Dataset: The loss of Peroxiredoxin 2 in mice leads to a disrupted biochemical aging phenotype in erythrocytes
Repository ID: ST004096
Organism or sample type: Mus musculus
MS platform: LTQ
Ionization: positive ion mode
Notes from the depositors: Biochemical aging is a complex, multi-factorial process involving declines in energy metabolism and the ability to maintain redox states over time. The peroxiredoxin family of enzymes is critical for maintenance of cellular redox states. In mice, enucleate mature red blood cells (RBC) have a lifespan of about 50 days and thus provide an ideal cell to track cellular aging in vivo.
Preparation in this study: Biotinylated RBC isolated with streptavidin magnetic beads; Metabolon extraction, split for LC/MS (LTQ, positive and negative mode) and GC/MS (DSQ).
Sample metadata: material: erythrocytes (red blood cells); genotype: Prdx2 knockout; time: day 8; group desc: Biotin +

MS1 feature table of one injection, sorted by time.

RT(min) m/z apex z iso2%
4.18 253.2 2.1e4 - -
4.18 574.4 1.0e4 - -
4.18 218.1 4.5e4 - -
4.18 255.1 3.8e4 - -
4.18 643.5 1.7e4 - -
4.18 405.1 7.7e3 - -
4.18 604.8 7.4e3 - -
4.18 342.5 6.9e3 - -
4.19 394.5 6.4e4 - -
4.19 315.1 1.6e4 - -
4.19 326.2 1.5e4 - -
4.20 242.1 2.1e4 - -
4.20 343.2 1.4e4 - -
4.20 670.1 1.1e4 - -
4.20 387.9 1.1e4 - -
4.20 477.3 8.4e3 - -
4.20 365.2 8.3e3 - -
4.21 671.2 3.8e4 1 -
4.21 672.8 1.4e4 1 -
4.21 665.4 1.0e4 - -
4.21 416.2 7.3e3 - -
4.22 375.1 2.2e4 - -
4.22 450.0 8.1e3 - -
4.22 424.1 7.4e3 - -
4.22 650.2 2.4e4 - -
4.22 330.3 1.3e4 - -
4.22 377.3 6.9e3 - -
4.24 341.5 8.9e3 - -
4.24 464.3 7.0e3 - -
4.24 947.3 9.2e3 - -
4.25 250.1 1.0e4 - -
4.25 694.5 7.5e3 - -
4.25 678.2 7.5e3 - -
4.26 946.2 9.3e3 - -
4.27 174.2 4.8e4 - -
4.27 666.2 4.0e4 1 12
4.27 264.2 2.1e4 - -
4.27 275.1 9.7e3 - -
4.27 473.1 6.8e3 - -
4.28 521.1 1.1e4 1 -
4.29 157.2 3.6e4 - -
4.29 355.1 1.7e4 1 -
4.29 390.2 1.6e4 - -
4.29 409.1 1.1e4 - -
4.29 450.1 1.1e4 - -
4.29 664.2 8.7e3 - -
4.29 430.3 6.8e3 - -
4.30 374.3 8.8e3 - -
4.30 453.4 8.0e3 - -
4.31 330.1 4.5e4 - -
4.31 331.2 2.9e4 - -
4.31 678.1 1.8e4 1 -
4.31 332.2 1.6e4 - -
4.31 312.3 1.5e4 - -
4.31 376.0 9.5e3 - -
4.31 415.3 8.8e3 - -
4.31 375.1 2.0e4 - -
4.31 508.3 1.6e4 - -
4.31 128.3 1.3e4 - -
4.31 810.3 1.2e4 - -
4.31 753.5 1.0e4 - -
4.31 393.2 8.7e3 - -
4.31 352.4 8.0e3 - -
4.32 448.2 1.6e4 - -
4.32 416.2 9.4e3 - -
4.33 524.5 1.2e4 - -
4.34 523.0 1.3e4 1 -
4.34 502.8 6.8e3 - -
4.34 518.4 6.8e3 - -
4.34 411.2 2.6e4 - -
4.34 117.2 1.4e4 - -
4.35 361.9 1.4e4 - -
4.36 537.8 1.7e4 - -
4.37 546.9 1.0e4 - -
4.37 811.1 9.9e3 - -
4.38 552.4 1.9e4 1 -
4.38 373.3 1.4e4 - -
4.38 409.3 1.3e4 - -
4.38 263.1 9.6e3 - -
4.38 412.2 9.5e3 - -
4.38 548.2 8.0e3 - -
4.38 449.3 7.5e3 - -
4.38 834.3 7.1e3 1 -
4.39 440.1 7.7e3 - -
4.39 664.3 8.4e3 - -
4.40 104.2 1.6e4 - -
4.40 567.1 1.4e4 - -
4.40 277.1 9.1e3 - -
4.41 619.2 2.2e4 1 -
4.41 810.5 8.6e3 - -
4.41 569.1 8.2e3 - -
4.41 577.7 7.5e3 - -
4.42 581.9 2.7e4 - -
4.42 411.9 2.2e4 - -
4.42 384.3 1.5e4 - -
4.42 453.5 1.1e4 - -
4.42 119.1 1.1e4 - -
4.42 364.8 7.4e3 - -
4.42 382.1 4.2e4 - -
4.42 387.3 2.6e4 - -
4.42 618.2 2.3e4 - -
4.42 281.1 2.3e4 - -
4.42 348.0 1.6e4 - -
4.42 352.1 9.6e3 - -
4.42 748.0 9.1e3 - -
4.42 349.1 8.6e3 - -
4.42 373.0 8.3e3 - -
4.43 338.1 3.2e4 - -
4.43 411.1 2.6e4 - -
4.43 347.0 2.3e4 - -
4.43 346.1 2.1e4 - -
4.43 441.3 1.2e4 1 -
4.43 586.3 9.8e3 - -
4.43 352.3 8.4e3 - -
4.44 596.6 2.6e4 - -
4.44 423.2 9.2e3 - -
4.44 350.2 7.9e3 - -
4.44 351.2 7.8e3 - -
4.44 231.1 4.7e4 - -
4.44 328.2 2.8e4 - -
4.44 329.3 2.6e4 - -
4.44 598.1 8.6e3 - -
4.45 611.2 1.6e4 - -
4.46 426.2 6.7e4 1 -
4.46 394.5 5.5e4 - -
4.46 408.6 1.5e4 - -
4.46 465.1 9.1e3 - -
4.46 561.9 7.7e3 - -
4.47 431.3 2.9e4 1 -
4.47 504.1 1.7e4 1 -
4.47 625.7 1.6e4 - -
4.47 319.1 1.3e4 - -
4.47 361.1 7.4e3 - -
4.48 445.8 7.5e3 - -
4.49 640.5 1.7e4 - -
4.49 634.3 8.7e3 - -
4.49 632.2 8.0e3 - -
4.49 456.2 7.9e3 - -
4.49 220.0 3.2e4 - -
4.49 470.2 2.7e4 1 18
4.49 225.1 2.2e4 - -
4.49 192.1 1.8e4 - -
4.49 475.3 1.5e4 - -
4.49 476.2 1.4e4 - -
4.49 649.5 7.8e3 - -
4.50 337.1 1.2e4 - -
4.50 357.2 8.2e3 - -
4.50 650.3 7.0e3 - -
4.51 410.3 1.6e4 - -
4.51 406.8 7.0e3 - -
4.52 670.8 1.0e4 - -
4.52 505.2 9.5e3 - -
4.52 405.2 8.8e3 - -
4.52 518.4 7.3e3 - -
4.53 397.2 4.4e4 1 -
4.53 684.4 1.9e4 - -
4.53 519.3 9.1e3 - -
4.53 380.1 7.6e3 - -
4.53 680.4 6.9e3 1 -
4.54 214.2 2.6e4 - -
4.54 514.3 1.4e4 - -
4.54 393.3 9.2e3 - -
4.54 236.0 3.0e4 - -
4.54 699.1 9.8e3 1 -
4.54 530.1 8.1e3 - -
4.55 343.2 5.4e4 - -
4.55 342.2 4.4e4 - -
4.55 454.1 2.7e4 1 -
4.55 178.1 2.4e4 - -
4.55 344.2 2.2e4 - -
4.55 341.2 2.1e4 - -
4.55 365.2 1.6e4 - -
4.55 427.2 1.4e4 - -
4.55 311.2 1.2e4 - -
4.55 310.2 1.0e4 - -
4.55 364.2 9.8e3 - -
4.55 366.2 7.7e3 - -
4.55 363.1 7.6e3 - -
4.56 714.1 1.4e4 - -
4.56 540.1 9.4e3 - -
4.57 115.2 1.6e4 - -
4.57 293.1 1.4e4 - -
4.57 409.6 9.9e3 - -
4.57 558.2 8.6e3 - -
4.57 295.2 6.5e4 - -
4.57 210.1 6.3e4 - -
4.57 272.1 4.5e4 - -
4.57 289.2 4.1e4 - -
4.57 232.1 4.0e4 - -
4.57 291.0 3.7e4 - -
4.57 273.2 3.4e4 - -
4.57 296.2 3.1e4 - -
4.57 367.3 1.1e4 - -
4.57 723.1 7.8e3 - -
4.57 434.3 7.5e3 - -
4.58 268.1 6.4e4 - -
4.58 208.2 5.1e4 - -
4.58 411.5 2.5e4 - -
4.58 294.1 1.9e4 - -
4.58 562.1 1.2e4 - -
4.58 381.3 9.1e3 - -
4.58 545.7 7.7e3 - -
4.58 568.4 7.7e3 - -
4.58 433.3 7.0e3 - -
4.59 233.2 3.6e4 - -
4.59 743.3 1.3e4 - -
4.59 757.8 1.2e4 - -
4.59 371.3 1.1e4 - -
4.59 467.2 8.7e3 - -
4.59 738.2 8.3e3 - -
4.59 391.0 5.9e4 1 23
4.59 216.1 2.5e4 - -
4.59 466.3 1.5e4 - -
4.59 375.2 1.2e4 - -
4.59 574.4 1.2e4 - -
4.59 487.4 1.0e4 - -
4.59 569.3 9.6e3 - -
4.60 286.2 6.3e4 - -
4.60 394.4 5.6e4 - -
4.60 307.2 5.4e4 - -
4.60 388.1 3.8e4 - -
4.60 372.2 3.2e4 - -
4.60 308.2 2.9e4 - -
4.60 373.1 2.8e4 - -
4.60 584.0 2.1e4 - -
4.60 305.2 1.7e4 - -
4.60 589.3 1.4e4 - -
4.60 585.0 1.3e4 - -
4.60 465.2 1.2e4 - -
4.60 464.4 1.1e4 - -
4.60 386.3 1.0e4 - -
4.60 574.1 1.0e4 - -
4.60 590.9 9.4e3 - -
4.60 447.3 7.2e3 - -
4.61 283.2 5.2e4 - -
4.61 287.2 2.2e4 - -
4.61 575.8 1.6e4 - -
4.61 810.4 1.3e4 - -
4.61 536.2 1.2e4 - -
4.61 588.3 1.2e4 - -
4.61 590.1 1.1e4 - -
4.61 587.0 9.0e3 - -
4.61 444.2 8.3e3 - -
4.61 406.1 6.8e3 - -
4.61 594.9 2.4e4 - -
4.61 412.0 2.3e4 - -
4.61 595.6 2.1e4 - -
4.61 410.1 1.6e4 - -
4.61 620.1 1.0e4 - -
4.61 362.2 7.9e3 - -
4.61 571.6 7.2e3 - -
4.61 376.2 6.9e3 - -
4.62 329.8 6.6e4 - -
4.62 270.2 5.0e4 - -
4.62 646.0 3.9e4 - -
4.62 399.2 3.1e4 - -
4.62 416.2 1.6e4 - -
4.62 664.6 1.2e4 - -
4.62 725.1 1.1e4 - -
4.62 635.0 9.9e3 - -
4.62 673.0 8.9e3 - -
4.62 421.4 7.8e3 - -
4.62 610.1 7.5e3 - -
4.62 449.7 7.4e3 - -
4.62 611.9 6.9e3 - -
4.62 660.5 6.9e3 - -
4.63 642.8 4.8e4 - -
4.63 267.3 4.8e4 - -
4.63 649.9 3.7e4 - -
4.63 335.2 3.2e4 - -
4.63 418.2 3.1e4 - -
4.63 300.1 3.0e4 - -
4.63 359.2 2.9e4 - -
4.63 312.3 2.7e4 - -
4.63 398.1 2.6e4 - -
4.63 606.0 2.5e4 - -
4.63 360.2 2.2e4 - -
4.63 402.4 2.0e4 - -
4.63 322.2 1.9e4 - -
4.63 328.2 1.9e4 - -
4.63 222.3 1.8e4 - -
4.63 414.1 1.6e4 - -
4.63 607.1 1.6e4 - -
4.63 422.1 1.6e4 - -
4.63 608.0 1.5e4 1 -
4.63 374.1 1.4e4 - -
4.63 424.1 1.4e4 - -
4.63 596.3 1.3e4 - -
4.63 352.1 1.3e4 - -
4.63 632.2 1.2e4 - -
4.63 683.3 1.2e4 1 -
4.63 730.0 1.1e4 1 -
4.63 423.1 1.0e4 - -
4.63 435.4 8.8e3 - -
4.63 353.2 7.7e3 - -
4.63 564.2 7.7e3 1 -
4.63 329.2 4.2e4 - -
4.63 302.1 1.9e4 - -
4.63 345.1 1.8e4 - -
4.63 420.1 1.3e4 - -
4.63 303.2 1.2e4 - -
4.63 415.3 1.2e4 - -
4.63 408.4 1.1e4 - -
4.63 425.2 1.1e4 - -
4.63 358.4 1.1e4 - -
4.63 613.7 1.0e4 - -
4.63 404.8 8.8e3 - -
4.63 834.3 8.6e3 - -
4.63 429.7 8.2e3 - -
4.63 612.6 8.2e3 - -
4.64 440.1 3.2e4 - -
4.64 261.1 2.0e4 - -
4.64 618.7 1.3e4 - -
4.64 436.0 9.9e3 - -
4.64 816.5 6.8e3 - -
4.65 628.1 4.3e4 - -
4.65 623.6 1.4e4 1 -
4.65 266.2 1.3e4 - -
4.65 326.3 1.2e4 - -
4.65 832.3 9.5e3 - -
4.65 833.2 8.4e3 - -
4.65 625.7 7.1e3 - -
4.65 175.0 4.7e4 - -
4.65 634.5 2.0e4 1 -
4.65 630.5 1.2e4 - -
4.66 639.0 4.3e4 1 -
4.66 453.2 1.4e4 - -
4.66 403.3 1.2e4 - -
4.66 811.4 9.2e3 - -
4.66 622.1 7.4e3 - -
4.67 651.2 2.0e4 - -
4.67 812.3 1.7e4 1 -
4.67 400.7 1.4e4 - -
4.67 856.2 1.1e4 - -
4.67 641.6 1.0e4 - -
4.67 434.9 8.6e3 - -
4.67 457.2 8.4e3 - -
4.67 451.5 8.0e3 - -
4.67 320.2 8.0e3 - -
4.67 378.1 7.5e3 - -
4.67 458.2 7.3e3 - -
4.67 636.6 1.1e4 - -
4.67 656.5 1.0e4 - -
4.67 836.1 7.3e3 - -
4.67 365.1 7.0e3 - -
4.68 245.1 6.0e4 - -
4.68 241.1 5.9e4 - -
4.68 177.0 3.9e4 - -
4.68 661.2 3.6e4 1 -
4.68 240.1 2.7e4 - -
4.68 282.0 2.6e4 - -
4.68 242.1 2.2e4 - -
4.68 652.3 1.4e4 1 -
4.68 443.2 7.8e3 - -
4.69 672.1 5.6e4 1 24
4.69 684.0 2.5e4 - -
4.69 281.2 2.1e4 - -
4.69 667.7 2.0e4 1 -
4.69 339.2 1.4e4 - -
4.69 317.2 1.4e4 - -
4.69 541.4 1.2e4 - -
4.70 411.2 3.4e4 1 -
4.70 678.9 1.8e4 - -
4.70 684.8 1.8e4 - -
4.70 685.7 1.5e4 - -
4.70 551.1 1.5e4 1 -
4.70 681.0 1.2e4 - -
4.70 360.1 7.9e3 - -
4.70 542.9 7.4e3 - -
4.70 406.5 7.3e3 - -
4.71 694.1 4.8e4 1 -
4.71 559.0 3.3e4 1 -
4.71 696.7 2.4e4 1 -
4.71 689.9 2.2e4 - -
4.71 550.0 1.4e4 - -
4.71 404.2 1.1e4 - -
4.71 692.2 8.3e3 - -
4.71 678.3 8.2e3 - -
4.71 366.2 8.2e3 - -
4.71 676.5 7.1e3 - -
4.71 705.1 6.4e4 1 30
4.71 567.8 6.3e4 1 18
4.71 700.9 2.3e4 - -
4.71 560.9 2.2e4 - -
4.71 343.2 1.9e4 - -
4.71 410.1 1.9e4 - -
4.71 344.2 1.7e4 - -
4.71 564.4 1.5e4 - -
4.71 690.2 1.4e4 - -
4.71 698.9 1.2e4 - -
4.71 461.4 1.1e4 - -
4.71 353.5 1.1e4 - -
4.71 364.2 8.1e3 - -
4.72 716.3 6.8e4 - -
4.72 711.9 3.0e4 1 -
4.72 572.9 2.3e4 - -
4.72 566.0 1.9e4 - -
4.72 408.9 1.6e4 - -
4.72 222.2 1.6e4 - -
4.72 701.5 1.4e4 - -
